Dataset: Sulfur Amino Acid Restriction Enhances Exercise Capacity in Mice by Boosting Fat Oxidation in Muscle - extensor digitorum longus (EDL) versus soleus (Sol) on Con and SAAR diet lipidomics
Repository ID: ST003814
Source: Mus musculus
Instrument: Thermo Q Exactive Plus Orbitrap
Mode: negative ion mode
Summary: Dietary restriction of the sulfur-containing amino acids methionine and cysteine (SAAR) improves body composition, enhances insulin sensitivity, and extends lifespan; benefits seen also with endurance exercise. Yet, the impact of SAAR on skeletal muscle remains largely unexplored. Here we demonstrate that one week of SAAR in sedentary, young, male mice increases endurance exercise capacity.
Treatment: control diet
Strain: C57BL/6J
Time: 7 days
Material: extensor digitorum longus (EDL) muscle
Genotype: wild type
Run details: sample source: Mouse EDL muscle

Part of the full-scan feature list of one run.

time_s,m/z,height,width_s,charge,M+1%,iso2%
793,719.587,2.7e7,14,1,47,34
793,843.592,6.6e6,17,1,60,24
793,995.911,4.0e6,8,1,70,25
793,393.299,1.3e6,8,1,21,-
793,683.607,6.2e5,15,1,42,-
796,740.500,7.1e5,10,1,39,44
797,764.545,3.5e7,10,1,44,11
797,846.548,1.3e6,10,1,45,-
799,814.560,1.6e7,21,1,51,14
800,936.575,1.1e6,10,1,58,20
800,579.535,9.0e5,11,1,44,-
801,850.560,6.3e6,10,1,54,16
801,842.496,8.2e5,8,1,46,15
803,760.492,2.4e7,10,1,48,12
803,802.560,2.1e6,10,1,50,14
803,337.311,1.2e6,11,1,26,-
804,381.374,2.2e6,13,1,29,-
804,912.575,1.7e6,10,1,61,19
804,712.493,9.6e5,13,1,50,15
806,549.525,3.3e6,10,1,40,8
806,787.595,1.6e6,11,1,49,14
806,826.560,1.5e6,10,1,48,-
806,736.493,1.5e6,10,1,46,-
806,970.578,1.4e6,8,1,48,15
806,864.533,7.7e5,6,1,57,40
807,888.576,3.6e7,10,1,56,16
807,739.587,6.2e5,58,-,-,-
810,840.576,1.1e7,11,1,51,15
811,735.582,1.3e7,58,1,48,-
811,738.582,2.1e6,58,-,-,-
811,717.611,1.5e6,57,-,-,-
813,790.561,9.3e7,13,1,49,13
813,766.516,1.6e6,13,1,44,35
813,682.334,1.2e6,11,1,34,-
813,716.523,9.0e5,13,1,56,11
813,776.546,8.0e5,13,1,49,-
815,737.580,4.6e6,58,-,-,-
815,715.614,3.5e6,56,1,47,-
815,834.505,3.4e6,10,1,53,17
815,872.563,2.5e6,14,1,55,-
817,700.325,2.4e7,10,1,32,5
817,876.576,2.5e6,11,1,57,17
817,775.597,1.2e6,10,1,43,14
817,938.591,1.0e6,10,1,61,18
817,748.493,9.3e5,10,1,44,-
817,409.311,8.4e5,8,1,30,-
818,810.507,2.3e6,11,1,53,15
818,828.576,9.1e5,13,1,54,14
818,686.310,6.6e5,10,1,32,29
820,690.284,7.6e6,10,1,29,5
820,852.576,1.4e6,11,1,52,15
820,666.240,6.2e5,10,1,28,37
821,786.508,5.8e7,13,1,50,13
821,762.601,1.5e7,32,1,49,13
821,868.510,1.9e6,8,1,52,14
821,891.594,1.5e6,8,1,30,-
822,742.632,3.4e6,73,-,-,-
824,778.561,2.6e6,7,1,45,13
824,739.512,1.1e6,12,1,29,9
825,946.579,2.4e6,17,1,59,-
825,325.311,2.1e6,10,1,21,-
825,672.273,2.0e6,8,1,28,-
825,282.280,1.3e6,8,1,21,-
827,840.533,1.8e6,6,1,48,40
828,864.576,2.1e8,12,1,53,-
828,738.508,2.7e6,12,-,-,-
828,850.561,1.5e6,14,1,68,-
828,863.763,1.2e6,8,-,-,-
828,867.549,6.4e5,17,-,-,-
829,688.492,2.7e6,11,1,43,10
829,865.385,1.1e6,11,1,53,-
831,816.576,6.1e7,14,1,49,15
831,836.524,3.8e7,10,1,54,17
831,774.508,3.6e6,10,1,54,14
831,729.615,2.5e6,14,1,52,14
832,662.327,8.6e5,10,1,31,-
832,725.641,8.2e5,14,-,-,-
833,742.537,6.2e5,18,-,-,-
833,762.635,6.0e5,12,-,-,-
835,840.576,6.7e7,11,1,52,-
835,409.311,1.1e7,8,1,30,5
835,745.610,4.0e6,12,-,-,-
835,686.310,9.2e5,7,1,37,-
835,898.578,6.4e5,22,1,56,-
836,789.527,1.9e6,10,-,-,-
836,680.318,1.6e6,10,1,40,-
838,751.695,1.2e6,14,1,47,18
838,922.578,1.0e6,10,1,58,-
838,744.499,1.0e6,12,1,44,-
838,489.376,7.4e5,6,-,-,-
838,997.867,6.7e5,19,1,62,39
839,719.587,7.3e6,10,1,47,33
839,812.524,5.4e6,7,1,49,14
839,715.613,3.5e6,8,1,44,-
839,804.577,2.5e6,10,1,46,12
839,790.535,2.5e6,11,1,53,24
839,813.597,1.3e6,26,1,48,16
839,699.620,1.3e6,10,1,52,38
839,797.603,1.0e6,12,1,47,12
839,691.556,6.8e5,8,1,41,32
840,890.591,1.9e7,10,1,56,-
840,747.610,4.2e6,26,1,26,14
840,834.530,6.3e5,24,1,46,-
842,948.594,7.3e5,14,-,-,-
843,866.591,4.5e7,12,1,52,15
843,774.636,2.1e6,12,1,46,12
845,762.508,1.7e8,12,1,48,13
845,771.661,5.7e6,12,1,55,16
845,515.410,7.6e5,10,1,33,-
846,789.612,2.2e7,11,1,47,13
846,844.512,2.2e6,11,1,52,-
846,871.620,6.8e5,11,1,57,21
846,703.299,6.5e5,11,1,61,-
847,700.325,5.8e7,11,1,31,6
847,714.508,5.4e6,11,1,47,11
847,312.291,1.2e6,10,1,19,-
847,640.304,8.0e5,8,1,33,-
847,516.288,6.3e5,11,-,-,-
849,738.509,1.0e7,10,1,43,-
850,770.512,5.0e6,10,1,51,13
850,452.094,2.8e6,10,1,24,57
850,682.334,1.8e6,8,1,36,-
851,792.576,5.2e7,11,1,48,12
851,842.592,2.5e7,11,1,54,18
851,862.538,8.2e5,10,1,60,-
853,409.405,2.3e6,14,1,34,5
853,874.579,1.2e6,10,1,44,21
853,621.583,9.0e5,11,1,51,-
853,523.310,6.1e5,11,1,51,-
854,768.530,7.8e5,11,1,49,-
856,788.524,1.1e8,11,1,50,14
856,759.626,2.6e7,50,1,52,-
856,848.581,1.2e7,10,1,53,-
856,739.657,6.6e6,50,1,50,13
856,878.591,4.3e6,10,1,53,16
856,870.526,2.4e6,10,1,51,15
856,762.633,6.4e5,14,-,-,-
857,740.524,5.1e6,12,1,47,13
857,830.591,1.6e6,15,1,48,14
857,804.293,9.3e5,10,1,38,-
858,339.327,1.6e7,10,1,23,3
858,765.527,9.4e6,11,1,27,5
858,854.592,1.4e6,10,1,51,-
860,838.539,1.1e7,10,1,53,16
860,850.593,2.3e6,24,-,-,-
860,824.580,1.3e6,10,1,51,-
860,800.582,8.9e5,8,1,54,25
860,590.286,6.4e5,10,1,31,-
863,591.572,2.3e6,11,1,48,10
863,817.846,8.6e5,8,-,-,-
864,818.592,1.5e8,11,1,48,14
864,804.577,1.2e6,11,1,53,-
864,744.555,1.1e6,12,1,45,-
864,772.530,6.1e5,8,1,56,-
865,900.594,3.6e6,12,1,56,17
865,794.547,2.5e6,12,1,48,36
865,821.565,1.0e6,12,1,45,19
867,517.426,8.0e6,7,1,35,7
867,690.509,7.4e5,10,1,37,11
868,423.421,1.5e6,15,1,32,4
869,776.523,7.1e6,11,1,46,14
869,851.598,1.1e6,19,-,-,-
872,746.513,1.6e8,10,1,47,-
872,814.539,1.5e6,12,1,55,16
872,803.629,1.2e6,11,1,50,10
874,718.315,1.3e8,10,1,32,5
874,694.271,1.6e7,8,1,30,32
874,828.515,4.2e6,10,1,51,17
874,421.226,3.9e6,11,1,22,5
874,311.169,3.2e6,10,1,21,-
874,325.184,3.0e6,10,1,18,4
874,312.291,2.9e6,10,1,21,-
874,721.289,2.6e6,7,1,32,5
874,339.200,2.1e6,10,1,20,8
874,265.148,1.8e6,10,1,15,7
874,297.153,1.8e6,10,1,17,8
874,752.524,7.0e5,10,1,45,17
874,852.610,6.8e5,11,1,48,-
874,704.299,6.2e5,10,1,38,-
875,722.513,1.2e7,8,1,45,-
875,698.514,3.5e6,10,1,42,12
875,914.532,8.7e5,10,1,48,-
875,577.448,7.4e5,10,1,47,-
875,942.565,7.1e5,10,1,42,-
876,716.524,6.8e6,11,1,43,10
878,572.481,7.3e5,10,1,39,29
878,802.539,6.3e5,10,1,44,-
878,806.592,6.1e5,21,-,-,-
879,599.501,7.5e5,8,1,34,-
881,892.607,7.2e7,11,1,57,17
881,596.526,2.7e6,11,1,38,9
881,974.610,2.2e6,13,1,63,20
881,814.333,2.0e6,31,1,37,8
881,868.564,1.5e6,8,1,58,40
881,776.580,1.0e6,11,1,52,-
881,854.535,6.6e5,25,1,59,-
882,772.529,3.5e7,10,1,51,14
883,844.608,3.0e7,17,1,50,14
885,868.607,2.6e7,11,1,53,16
886,748.529,2.1e7,10,1,49,13
886,724.529,2.1e6,10,1,43,12
886,926.609,1.0e6,17,1,53,18
886,820.563,7.0e5,17,-,-,-
888,353.343,2.9e6,10,1,27,-
888,950.609,1.0e6,10,1,53,19
888,830.531,6.0e5,10,1,52,19
889,832.607,2.3e6,10,1,54,16
890,840.554,1.5e6,8,1,51,14
890,720.356,7.9e5,10,1,37,-
892,723.663,3.6e6,31,1,51,-
892,813.596,6.8e5,25,1,53,17
893,744.635,1.0e7,24,-,-,-
893,873.545,2.2e6,18,-,-,-
893,789.825,1.5e6,14,-,-,-
893,771.662,1.3e6,24,1,54,15
893,741.664,1.1e6,24,-,-,-
894,790.539,2.7e8,11,1,50,14
894,622.542,8.5e6,11,1,43,11
894,625.517,2.5e6,10,1,41,11
894,598.497,9.8e5,10,1,45,36
894,562.521,7.8e5,11,1,43,-
896,716.602,1.1e6,10,-,-,-
896,804.612,8.5e5,14,1,45,-
897,759.626,4.3e7,17,1,51,14
897,742.540,1.3e7,11,1,49,12
897,739.658,8.6e6,24,1,47,-
897,637.360,6.1e6,8,1,53,19
897,760.531,2.4e6,19,1,48,-
897,853.534,1.1e6,14,-,-,-
897,741.615,9.8e5,24,-,-,-
899,766.540,3.3e7,11,1,49,12
899,745.638,2.7e6,25,1,17,-
899,817.642,1.2e6,13,1,54,21
899,861.592,7.5e5,45,-,-,-
900,872.542,4.4e6,18,-,-,-
900,710.315,1.1e6,10,1,34,-
900,543.442,7.7e5,10,1,46,-
901,642.568,8.4e5,10,1,40,-
903,595.542,1.4e7,11,1,40,9
903,816.554,3.7e6,11,1,52,13
903,848.542,9.0e5,13,1,55,-
903,663.629,6.8e5,10,1,53,-
904,870.623,3.9e6,11,1,58,19
904,820.608,3.1e6,11,1,52,13
904,598.517,2.2e6,11,1,34,8
906,832.324,9.9e6,11,1,34,7
906,610.542,2.3e6,10,1,41,9
906,571.497,8.0e5,14,1,42,35
906,613.517,6.0e5,10,1,38,-
907,700.530,1.1e7,10,1,44,12
907,793.557,8.5e6,11,1,26,5
907,874.553,1.2e6,22,1,45,-
907,906.623,9.7e5,10,1,60,21
907,876.613,7.3e5,10,1,51,-
908,782.532,7.8e5,10,1,29,-
910,762.544,7.4e5,7,1,45,-
911,563.342,2.0e7,10,1,48,14
911,599.318,7.6e5,10,1,48,47
913,928.626,1.9e6,10,1,59,15
913,451.452,1.6e6,14,1,34,6
913,633.619,1.6e6,11,1,49,11
913,822.579,1.3e6,10,1,51,37
913,843.658,6.2e5,15,1,55,15
914,846.624,2.1e7,11,1,52,15
914,768.555,3.6e6,10,1,47,13
915,726.545,1.0e7,11,1,44,11
915,718.540,7.8e5,10,1,31,-
915,808.547,7.1e5,13,1,46,-
917,367.358,8.0e6,10,1,27,3
917,869.675,2.8e6,10,1,57,19
917,697.506,1.0e6,11,1,45,13
918,804.555,7.9e6,10,1,51,15
921,774.545,5.9e7,10,1,50,-
921,856.548,3.5e6,13,1,52,-
921,859.588,3.3e6,45,1,62,-
921,780.555,8.3e5,11,1,54,16
921,896.638,7.8e5,13,1,56,20
921,649.505,7.5e5,14,1,50,9
921,621.474,6.6e5,17,1,38,-
922,545.458,8.4e6,8,1,40,8
922,679.636,7.9e5,10,1,44,13
922,749.559,7.7e5,32,-,-,-
924,750.545,7.0e6,11,1,45,12
924,839.619,1.2e6,46,1,57,-
924,746.347,9.1e5,8,1,34,-
925,465.468,1.0e6,11,1,37,-
925,832.548,6.0e5,10,1,50,-
927,744.556,4.8e6,11,1,45,10
927,800.561,6.3e5,13,1,63,-
928,872.639,1.4e6,14,1,46,17
928,605.479,9.7e5,10,1,38,12
929,624.558,9.2e7,11,1,43,10
929,627.532,2.3e7,10,1,42,9
929,564.537,7.9e6,10,1,40,8
929,724.520,3.1e6,11,1,51,-
929,610.542,1.7e6,11,1,45,9
929,625.051,7.2e5,13,-,-,-
929,848.809,6.0e5,10,1,53,-
931,600.513,2.0e7,10,1,42,33
931,678.530,1.6e6,10,1,47,10
931,820.776,6.2e5,11,1,55,18
932,776.560,1.2e7,13,1,47,14
932,699.605,2.9e6,11,1,47,-
932,794.571,2.7e6,13,1,52,16
932,723.520,8.8e5,8,-,-,-
932,932.318,6.5e5,13,1,33,-
934,858.563,1.0e6,15,-,-,-
936,675.522,9.1e5,8,1,48,11
939,625.506,1.1e6,14,1,44,-
939,725.560,6.6e5,21,-,-,-
940,735.583,2.8e7,13,1,49,39
940,719.588,8.0e6,11,1,50,34
940,818.570,2.5e6,8,1,50,16
940,601.462,1.5e6,7,1,35,37
940,691.557,1.1e6,13,1,46,29
940,702.580,9.6e5,17,1,48,14
940,770.571,9.5e5,11,1,50,-
940,672.488,7.6e5,8,1,37,-
940,422.230,7.1e5,11,-,-,-
940,411.158,6.9e5,7,1,21,27
942,746.606,9.7e6,13,1,49,13
942,715.615,5.2e6,14,1,46,37
942,726.639,1.5e6,14,-,-,-
942,788.561,1.3e6,8,1,52,-
942,377.086,8.9e5,8,1,15,31
942,645.469,6.1e5,7,1,50,38
943,762.601,2.9e7,14,1,50,13
943,742.633,5.2e6,17,-,-,-
943,381.374,2.5e6,18,1,28,5
943,702.546,2.0e6,10,1,43,-
943,821.632,1.7e6,8,1,53,61
943,718.575,1.4e6,14,-,-,-
943,927.679,1.1e6,8,1,52,18
945,845.677,8.6e6,10,1,52,14
945,844.588,1.9e6,10,1,53,13
945,641.548,9.6e5,14,1,50,16
945,614.530,8.9e5,15,1,49,32
946,705.678,6.9e5,8,1,57,-
947,847.647,1.9e6,11,1,86,58
947,953.695,1.9e6,11,1,56,20
947,834.624,1.7e6,10,1,55,43
947,874.662,1.2e6,18,1,57,15
947,725.621,8.3e5,11,-,-,-
947,861.643,7.5e5,11,1,56,21
949,871.692,1.5e7,11,1,55,15
949,858.669,3.3e6,10,1,51,13
949,751.574,2.5e6,37,-,-,-
949,798.645,9.9e5,10,1,51,-
950,738.346,2.1e6,11,1,37,9
952,623.574,1.2e7,13,1,41,9
952,699.522,1.0e7,8,1,47,-
952,626.549,2.6e6,11,1,41,9
953,728.561,9.6e6,10,1,47,12
953,638.574,2.7e6,15,1,42,10
953,599.530,1.3e6,13,1,41,35
953,810.563,9.9e5,10,1,50,14
953,675.477,7.7e5,11,1,43,31
953,741.321,7.3e5,17,1,34,10
953,884.684,6.4e5,13,1,54,18
954,825.604,9.9e5,10,1,63,20
956,651.521,2.8e6,11,1,42,10
956,752.578,1.1e6,35,-,-,-
956,675.522,8.9e5,10,1,43,-
957,778.575,1.6e6,10,1,47,24
959,675.667,9.0e5,10,1,49,15
960,725.536,2.9e6,8,1,48,12
961,842.673,9.8e5,10,1,55,-
964,802.576,3.2e6,10,1,50,-
964,701.537,2.5e6,10,1,47,12
964,493.499,9.9e5,16,1,34,7
966,677.537,2.3e6,11,1,46,11
966,868.689,2.1e6,10,1,58,18
966,707.668,2.0e6,13,1,50,12
966,844.645,9.7e5,10,1,61,42
967,859.692,3.0e6,10,1,60,21
970,395.390,3.7e6,10,1,27,4
970,872.685,1.1e6,10,1,50,-
976,727.637,1.2e7,14,1,50,13
976,627.522,5.9e6,10,1,38,10
976,730.612,2.4e6,13,1,48,14
976,652.589,1.8e6,10,1,47,-
976,703.593,1.4e6,13,1,52,35
976,671.529,1.3e6,10,1,42,9
976,603.477,1.1e6,10,1,41,35
976,674.504,6.9e5,10,1,37,10
976,507.515,6.9e5,35,1,37,9
976,827.598,6.7e5,13,1,70,30
984,653.537,7.1e6,10,1,45,10
984,629.493,9.6e5,10,1,40,33
984,776.418,9.4e5,11,1,42,13
984,697.545,7.9e5,8,1,47,11
987,873.707,7.3e6,11,1,54,16
987,849.663,1.1e6,11,1,55,44
988,955.710,7.9e5,11,1,68,19
990,886.699,6.8e6,10,1,57,18
990,826.677,1.8e6,10,1,51,16
990,683.527,9.9e5,10,1,49,-
990,889.673,9.5e5,10,1,62,19
990,968.702,9.0e5,10,1,53,16
990,654.605,6.0e5,10,1,44,12
